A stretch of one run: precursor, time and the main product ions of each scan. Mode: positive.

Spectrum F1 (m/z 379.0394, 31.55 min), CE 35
Mass: 310.9931 310.0422
rel. int.: 100 43

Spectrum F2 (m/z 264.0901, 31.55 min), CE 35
Mass: 259.9777 251.0621 248.9843 235.9855 222.9991 218.0412
rel. int.: 3 2 100 4 4 3

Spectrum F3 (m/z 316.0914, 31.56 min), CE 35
Mass: 306.7087 298.1995 297.3042 295.8155 288.1597 280.1512 275.0203 272.9337 271.8831 269.9671 260.9455 259.9020 257.8970 256.1096 249.2516 239.0780 219.2112 216.2630
rel. int.: 18 100 46 29 40 28 45 52 21 45 67 16 27 35 21 18 16 24

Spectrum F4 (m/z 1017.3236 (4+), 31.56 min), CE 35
Mass: 1895.7748 1395.8568 1326.4940 1236.3813 1235.5885 1227.3182 1226.1465 1128.8353 1128.2113 1049.6779 1000.3555 993.8180 980.4363 937.4885 900.0027 798.5150 724.6863 615.1925
rel. int.: 31 40 30 40 100 38 27 36 28 36 45 23 56 25 31 23 30 28

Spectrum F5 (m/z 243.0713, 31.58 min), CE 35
Mass: 235.1027 234.2483 231.1265 225.9207 225.0075 210.9263 205.0182 203.0951 201.9598 201.1041 199.1015 192.9897 181.1040 175.0264 166.8167 157.1926 133.0442 130.1073
rel. int.: 61 8 22 11 100 7 12 31 45 28 20 19 13 14 18 6 9 5

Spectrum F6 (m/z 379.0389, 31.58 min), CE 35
Mass: 310.9768 309.9700
rel. int.: 100 34

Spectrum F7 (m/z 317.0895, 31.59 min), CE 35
Mass: 299.3341 296.2677 289.8542 289.1544 288.0271 283.1591 281.2018 279.2349 276.9590 275.8569 274.0339 272.9788 271.0826 261.0945 253.1238 232.9088 223.1046 151.1104
rel. int.: 34 33 21 27 30 13 21 33 13 62 25 21 100 43 30 15 13 20

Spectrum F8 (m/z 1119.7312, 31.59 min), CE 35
Mass: 1074.0936 1072.5709 1029.1150 935.3053 728.1934 647.2030
rel. int.: 57 100 24 78 22 97

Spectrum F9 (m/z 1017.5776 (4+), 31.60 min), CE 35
Mass: 1235.5691 1226.8925 1199.6855 1170.1095 1157.2776 1156.3149 1128.7885 1128.0988 1082.9890 1050.2357 1003.2223 1000.3125 984.2900 951.6749 934.4745 900.0165 834.1996 785.0496
rel. int.: 100 52 40 46 55 51 88 53 47 80 31 68 33 39 38 34 34 29

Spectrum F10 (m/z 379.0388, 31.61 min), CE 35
Mass: 310.9913 309.9952
rel. int.: 100 33

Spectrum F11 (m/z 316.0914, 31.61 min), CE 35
Mass: 306.8151 304.1703 300.0674 297.6798 292.8707 291.1649 288.7523 288.1027 279.0497 275.1437 273.0722 269.8665 268.1020 260.9882 221.8251 193.2317 176.1402 162.1391
rel. int.: 22 12 13 87 10 13 14 13 34 51 100 26 12 33 14 12 11 15

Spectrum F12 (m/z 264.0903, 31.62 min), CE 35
Mass: 251.0154 249.0098 246.2163 236.0500 218.0011
rel. int.: 3 100 4 5 5

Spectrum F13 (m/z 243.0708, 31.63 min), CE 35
Mass: 233.2629 225.0692 221.8273 214.8836 213.1592 207.1186 203.0860 202.0040 199.1576 197.0367 185.1978 173.2187 170.9645 166.8274 147.1658 145.0372 138.1831 124.9773
rel. int.: 8 100 8 20 10 14 9 54 23 16 8 20 10 12 18 13 23 22

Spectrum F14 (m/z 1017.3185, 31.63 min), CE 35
Mass: 1000.7319 984.7712 981.9595 913.7734 904.1754 888.7533 885.2043 833.3987 794.6938 789.9644 751.5797 742.3035 710.9394 709.6664 663.3975 579.2775 562.0829 469.1572
rel. int.: 79 30 34 27 50 67 26 100 38 49 44 48 26 42 56 24 30 26

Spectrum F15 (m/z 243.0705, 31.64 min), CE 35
Mass: 235.1029 234.2176 231.2482 225.1599 222.1392 221.2616 214.9169 209.1904 201.9334 201.0008 198.8542 197.1374 183.9263 173.0969 171.2175 169.0730 164.9928 77.0296
rel. int.: 100 33 4 44 25 6 14 5 46 7 6 19 6 7 5 10 6 15

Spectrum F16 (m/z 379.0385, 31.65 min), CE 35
Mass: 310.9960 309.9941
rel. int.: 100 35

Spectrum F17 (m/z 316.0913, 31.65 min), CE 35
Mass: 308.0500 307.0637 302.3083 299.9724 298.2961 297.3249 296.1025 292.8943 288.1603 287.2733 275.0272 273.9370 273.1436 272.0667 261.8962 260.8890 255.2516 221.8723
rel. int.: 16 33 16 38 100 60 24 12 25 30 72 34 59 19 15 89 12 14

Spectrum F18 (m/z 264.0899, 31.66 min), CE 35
Mass: 251.0288 249.9359 248.9310 247.2935 246.1310 243.9187 235.9357 222.9084 217.9108
rel. int.: 3 2 100 2 6 2 5 2 3

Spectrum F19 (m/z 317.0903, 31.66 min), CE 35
Mass: 308.9753 304.3572 302.3699 301.0999 299.1467 298.3172 296.0814 289.1110 285.1333 279.0571 275.9750 275.2755 274.1949 271.0544 262.0286 260.9696 245.0175 223.2033
rel. int.: 59 34 43 37 100 83 23 47 22 26 49 36 41 63 28 87 23 24

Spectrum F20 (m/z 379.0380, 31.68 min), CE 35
Mass: 311.0066 310.0038
rel. int.: 100 30

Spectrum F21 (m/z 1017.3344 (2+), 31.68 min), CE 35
Mass: 1336.2274 1327.1417 1235.7561 1226.5696 1223.6766 1212.4287 1190.2186 1188.7139 1185.9834 1156.6057 1133.6914 1128.1445 1099.6528 984.2421 900.3444 789.6957 742.4354 699.3722
rel. int.: 18 17 100 83 25 26 17 25 19 30 17 42 25 17 28 22 16 18

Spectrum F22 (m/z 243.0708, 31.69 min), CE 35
Mass: 234.8932 233.7974 230.7807 225.1619 224.0379 221.7929 213.1510 206.0091 203.0860 202.0860 197.1693 187.2270 186.0277 165.1381 161.1670 144.1559 131.0153 126.8862
rel. int.: 93 40 21 100 9 31 9 12 16 53 12 10 23 12 21 22 12 13

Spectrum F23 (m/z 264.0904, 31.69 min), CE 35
Mass: 251.0487 249.0350 247.9888 246.2075 235.9068 218.0011
rel. int.: 2 100 2 4 4 3

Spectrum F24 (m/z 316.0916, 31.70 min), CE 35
Mass: 300.1154 298.1810 295.2482 288.1354 287.2083 280.1956 279.0900 275.0638 273.2096 272.1559 270.0652 261.1454 257.2277 256.1425 242.1790 216.1558 177.0501 174.9545
rel. int.: 48 100 23 39 25 28 30 61 59 21 63 91 20 23 26 21 29 25

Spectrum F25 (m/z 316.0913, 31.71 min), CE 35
Mass: 308.0766 300.1617 297.2313 288.0996 281.3011 279.0188 274.9288 274.0938 272.8066 265.2323 260.9225 259.2146 254.8963 244.1287 241.1753 238.1742 228.2710 177.1340
rel. int.: 25 25 61 90 21 25 48 35 63 29 100 61 37 15 23 15 18 26

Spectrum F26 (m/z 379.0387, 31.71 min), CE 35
Mass: 310.9587 309.9927
rel. int.: 100 33

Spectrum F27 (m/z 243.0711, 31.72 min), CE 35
Mass: 239.1423 234.7416 225.1473 220.0761 216.8092 213.2469 207.0907 205.1329 202.0278 201.1713 199.1582 197.2294 188.0633 183.0145 173.2247 147.1167 112.9550 101.9822
rel. int.: 9 52 100 8 16 21 27 17 59 20 53 13 11 7 11 13 19 35

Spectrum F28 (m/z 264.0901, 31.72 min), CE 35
Mass: 249.0425 247.9672 235.9536
rel. int.: 100 3 3

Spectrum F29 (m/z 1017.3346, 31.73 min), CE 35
Mass: 1000.8456 998.3231 980.6669 965.2109 951.2504 934.9440 929.8777 921.2853 917.1509 906.4463 877.5707 868.6019 851.1838 799.4784 789.2146 785.4114 742.5873 676.8234
rel. int.: 53 100 74 63 78 62 75 51 44 39 50 45 40 72 52 37 84 62

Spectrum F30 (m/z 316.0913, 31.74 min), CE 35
Mass: 308.0499 301.0274 300.1056 297.1476 295.7403 288.0067 284.3562 280.3516 279.2358 274.9635 274.1473 273.2472 272.0573 270.2262 260.9745 254.2549 213.2118 176.2208
rel. int.: 71 24 50 60 51 22 45 24 22 44 19 29 18 37 100 25 23 25

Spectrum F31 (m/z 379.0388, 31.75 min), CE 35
Mass: 310.9824 309.9775
rel. int.: 100 35

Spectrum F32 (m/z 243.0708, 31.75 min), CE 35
Mass: 234.9595 230.8958 225.1589 211.9686 207.2223 203.0531 202.0784 201.1365 200.2510 199.0694 195.0719 187.0808 169.0744 165.1531 161.0619 137.0843 131.1281 77.0604
rel. int.: 100 11 58 3 4 7 44 8 3 64 4 8 4 5 3 5 4 4

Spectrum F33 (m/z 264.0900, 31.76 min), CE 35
Mass: 260.0753 248.9931 247.9630 246.2133 235.8648 180.0134
rel. int.: 3 100 5 3 4 2

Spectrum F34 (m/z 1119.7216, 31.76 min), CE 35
Mass: 1100.0620 1057.0280 891.5574 828.6084 778.5712 650.4883
rel. int.: 38 100 87 62 76 28

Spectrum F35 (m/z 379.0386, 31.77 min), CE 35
Mass: 310.9602 309.9197
rel. int.: 100 30

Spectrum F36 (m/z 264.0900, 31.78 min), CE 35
Mass: 248.9642 235.7894 222.9794 180.0411
rel. int.: 100 4 4 2

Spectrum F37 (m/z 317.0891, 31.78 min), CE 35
Mass: 307.8667 301.9712 299.2814 298.2591 289.0712 285.0722 279.0422 276.8964 275.9133 274.0637 273.0956 271.1076 262.0461 260.9502 252.9471 227.1328 204.9594 178.1180
rel. int.: 27 17 67 100 28 14 24 14 58 34 42 78 42 51 14 17 23 18

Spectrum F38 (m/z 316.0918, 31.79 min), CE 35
Mass: 309.3141 301.2888 300.3326 287.9405 280.2434 279.1487 275.0205 274.2705 273.2853 271.9615 270.0191 265.9593 261.1232 257.1795 256.0696 245.2797 187.2336 169.9097
rel. int.: 20 39 49 20 16 48 60 16 100 14 72 15 37 19 21 18 28 22

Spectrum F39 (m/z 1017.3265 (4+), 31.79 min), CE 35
Mass: 1436.6146 1283.3210 1235.5966 1226.6565 1156.4250 1099.1365 1083.5902 1000.3220 975.9866 950.8716 949.5411 905.9454 860.5101 855.0332 805.1971 719.9298 676.3959 670.4694
rel. int.: 28 18 100 18 34 16 11 21 10 17 12 16 13 12 13 15 18 11

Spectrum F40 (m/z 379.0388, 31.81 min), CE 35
Mass: 310.9682 310.0137
rel. int.: 100 36

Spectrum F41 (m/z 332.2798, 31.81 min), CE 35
Mass: 314.2981 296.3642 132.0879
rel. int.: 100 3 5

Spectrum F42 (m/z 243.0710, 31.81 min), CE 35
Mass: 234.1317 230.7340 227.8685 227.0221 225.0994 221.8587 220.8736 217.9937 211.1962 207.2141 202.1060 199.2129 197.1099 169.0476 165.1381 157.1651 149.1289 147.1839
rel. int.: 13 11 12 18 100 32 18 12 19 19 23 31 16 18 17 32 9 13

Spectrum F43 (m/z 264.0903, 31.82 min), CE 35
Mass: 249.0076 247.1852 246.1201 240.9106 236.0306 223.0523 218.0881 190.0087
rel. int.: 100 2 6 2 5 5 6 3

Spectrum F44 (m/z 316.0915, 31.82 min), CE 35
Mass: 300.0557 298.3398 297.3081 294.3246 288.2084 281.1909 279.2326 275.0594 274.1490 273.1024 269.0074 267.0667 261.0702 254.9693 240.1532 211.0374 134.1276 132.0746
rel. int.: 7 42 100 5 8 4 25 12 5 9 5 7 8 4 7 5 5 29

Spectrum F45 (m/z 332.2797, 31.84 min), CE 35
Mass: 314.2452 296.3958 132.1737
rel. int.: 100 3 5

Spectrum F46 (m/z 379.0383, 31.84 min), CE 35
Mass: 311.0249 309.9999
rel. int.: 100 28

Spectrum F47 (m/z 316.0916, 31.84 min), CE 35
Mass: 308.8412 300.1140 298.2926 297.2286 288.1067 287.2010 280.3075 279.2665 275.0299 273.0857 272.1584 270.2802 261.0222 255.1877 253.1815 246.1337 133.0552 132.1264
rel. int.: 7 8 15 100 5 9 7 31 8 13 6 5 14 6 7 7 12 26

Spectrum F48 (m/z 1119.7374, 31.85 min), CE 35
Mass: 1103.9514 1082.8000 1061.6121 972.1707 881.9421 770.9816 584.3453
rel. int.: 25 47 49 22 50 35 100

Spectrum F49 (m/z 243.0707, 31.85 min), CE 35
Mass: 235.1174 230.8718 226.9052 225.1556 223.0781 219.2347 212.1799 202.1281 199.0283 189.9066 188.9965 185.1446 178.9740 175.0509 154.9610 144.0909 109.1391 77.0770
rel. int.: 100 9 25 73 6 9 10 20 8 10 8 6 6 12 7 9 8 6

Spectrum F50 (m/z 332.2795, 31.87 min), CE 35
Mass: 314.3049 296.3059 132.1573
rel. int.: 100 3 6

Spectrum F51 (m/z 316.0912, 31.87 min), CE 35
Mass: 300.0366 298.2176 297.2752 292.7631 288.1066 280.1848 279.2126 278.2335 274.8984 273.2315 271.9907 261.0910 256.0793 254.1888 252.8974 251.2921 133.0026 132.0407
rel. int.: 14 30 100 7 7 8 38 9 18 14 7 16 11 9 12 15 19 42

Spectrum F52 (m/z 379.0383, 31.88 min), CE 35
Mass: 310.9898 309.9909
rel. int.: 100 29

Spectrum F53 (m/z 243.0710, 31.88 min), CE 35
Mass: 234.8388 233.8999 230.9564 230.2876 228.1272 227.2750 225.2571 215.0549 213.0651 211.1877 207.1732 202.0724 201.1259 199.1185 171.8802 159.1175 145.1061 110.9586
rel. int.: 62 36 54 14 10 9 100 19 14 7 17 62 26 44 10 9 10 9

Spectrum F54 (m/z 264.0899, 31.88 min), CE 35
Mass: 251.0581 248.9676 248.2786 247.2581 246.0318 235.7576 222.9816 218.1292 181.1076 180.0561
rel. int.: 4 100 4 2 7 3 7 5 2 2

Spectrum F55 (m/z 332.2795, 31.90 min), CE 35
Mass: 314.2922 296.3541 132.0818
rel. int.: 100 5 5

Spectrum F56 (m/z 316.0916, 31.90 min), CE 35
Mass: 308.2958 300.0038 298.3286 297.3083 288.2283 280.1254 279.2078 274.8890 273.0804 262.0093 260.9130 253.2056 251.2363 242.1197 241.2901 213.2140 133.0559 132.0991
rel. int.: 5 12 19 100 12 17 29 7 20 7 24 5 5 6 5 14 8 32

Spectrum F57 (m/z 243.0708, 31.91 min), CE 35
Mass: 234.9441 233.9978 230.8170 225.0837 221.8927 215.9317 215.0128 203.1245 202.0732 199.0489 197.0429 187.0634 179.0096 169.1668 157.9112 149.0979 144.8182 130.1378
rel. int.: 80 11 13 100 28 11 32 35 75 10 30 23 13 9 14 9 10 13

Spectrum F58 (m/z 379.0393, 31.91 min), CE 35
Mass: 311.0067 309.9920
rel. int.: 100 33

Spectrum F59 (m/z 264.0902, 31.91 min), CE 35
Mass: 249.0492 246.1094 235.8459 222.9559 217.9085
rel. int.: 100 7 3 3 3

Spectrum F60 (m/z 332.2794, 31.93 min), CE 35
Mass: 314.2880 296.2819 132.0544
rel. int.: 100 5 7

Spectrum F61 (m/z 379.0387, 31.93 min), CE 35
Mass: 310.9794 309.9975
rel. int.: 100 31

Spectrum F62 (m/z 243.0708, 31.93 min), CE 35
Mass: 235.0052 226.1516 225.1743 223.1103 221.8689 215.1354 213.1991 207.1255 203.0121 202.1037 200.0742 197.7980 187.1211 169.1595 159.0588 153.1125 144.9080 115.8482
rel. int.: 64 9 98 10 39 25 24 17 47 100 22 17 15 13 9 13 21 10

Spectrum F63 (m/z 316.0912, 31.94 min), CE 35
Mass: 307.1013 301.2391 298.2920 297.3122 288.0881 279.3093 274.9898 274.1414 273.1812 272.2787 260.9232 251.1282 249.7836 243.8001 222.0830 220.1804 133.0065 132.0549
rel. int.: 7 14 45 100 23 36 35 15 16 14 9 9 8 11 9 7 6 34

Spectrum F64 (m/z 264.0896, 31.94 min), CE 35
Mass: 251.0887 249.0712 236.0001 222.9043 218.0507
rel. int.: 2 100 3 3 2

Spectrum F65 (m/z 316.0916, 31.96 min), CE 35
Mass: 308.8886 307.1827 301.0373 299.9636 298.1520 297.3062 295.9398 287.9873 282.9771 280.0339 279.1194 275.0652 273.1290 270.1519 260.8525 251.2507 219.0903 156.0021
rel. int.: 22 13 15 12 100 96 17 44 8 18 49 22 26 10 31 11 9 10

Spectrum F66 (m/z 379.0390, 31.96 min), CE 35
Mass: 310.9676 310.0364
rel. int.: 100 40

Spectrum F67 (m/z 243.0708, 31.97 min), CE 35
Mass: 235.1622 233.8953 226.8278 225.2092 223.1456 221.1947 212.1128 207.0465 203.0154 201.9083 200.0692 199.1448 197.1509 189.0867 171.8626 141.1274 130.9536 128.9856
rel. int.: 37 10 8 67 4 8 14 23 27 100 7 15 7 4 4 10 7 9

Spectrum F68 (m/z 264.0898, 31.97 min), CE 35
Mass: 255.2887 251.0069 249.0530 246.8931 246.1671 245.2690 235.8644 222.7706 218.0897 180.0478
rel. int.: 2 3 100 3 8 3 3 8 7 2

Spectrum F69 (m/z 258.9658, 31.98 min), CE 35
Mass: 250.0935 241.1115 218.0077 216.7642 185.0737
rel. int.: 25 5 100 2 2

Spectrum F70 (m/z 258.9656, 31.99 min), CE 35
Mass: 251.2411 250.1147 241.0944 230.9538 223.1095 217.8329 215.0900 213.1856 197.0379 185.0487
rel. int.: 3 100 6 4 3 10 4 3 2 3

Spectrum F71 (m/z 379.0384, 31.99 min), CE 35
Mass: 310.9612 309.9823
rel. int.: 100 30

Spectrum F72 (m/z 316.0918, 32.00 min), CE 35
Mass: 308.0135 306.7581 298.3205 297.3372 288.2507 280.1875 275.0979 273.1776 261.9411 261.0349 255.1198 253.1301 244.1651 242.0293 232.0180 163.0377 114.1539 106.1059
rel. int.: 20 11 98 100 61 23 62 56 8 57 11 12 9 10 13 10 11 11

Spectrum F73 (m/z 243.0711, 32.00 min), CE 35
Mass: 233.8461 227.8291 225.2183 223.8837 221.7600 215.1046 207.1808 205.0461 203.0021 201.8055 197.1929 187.2185 185.0585 171.0512 169.1226 149.1026 145.0682 96.8876
rel. int.: 39 9 65 10 15 12 23 5 26 100 8 9 4 7 15 5 8 6

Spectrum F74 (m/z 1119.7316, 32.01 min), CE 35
Mass: 1075.7906 967.7299 693.2983 669.3459 667.4952 485.2546
rel. int.: 44 44 100 24 34 98

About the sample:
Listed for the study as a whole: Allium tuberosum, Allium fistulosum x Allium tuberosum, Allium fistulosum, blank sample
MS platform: LTQ-FT (Thermo Fisher Scientific)
Sample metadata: cultivar: Nissatonegi; tissue: leaf; organism: Allium fistulosum
Data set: Comaparaive metabolite analysis of three Allium species
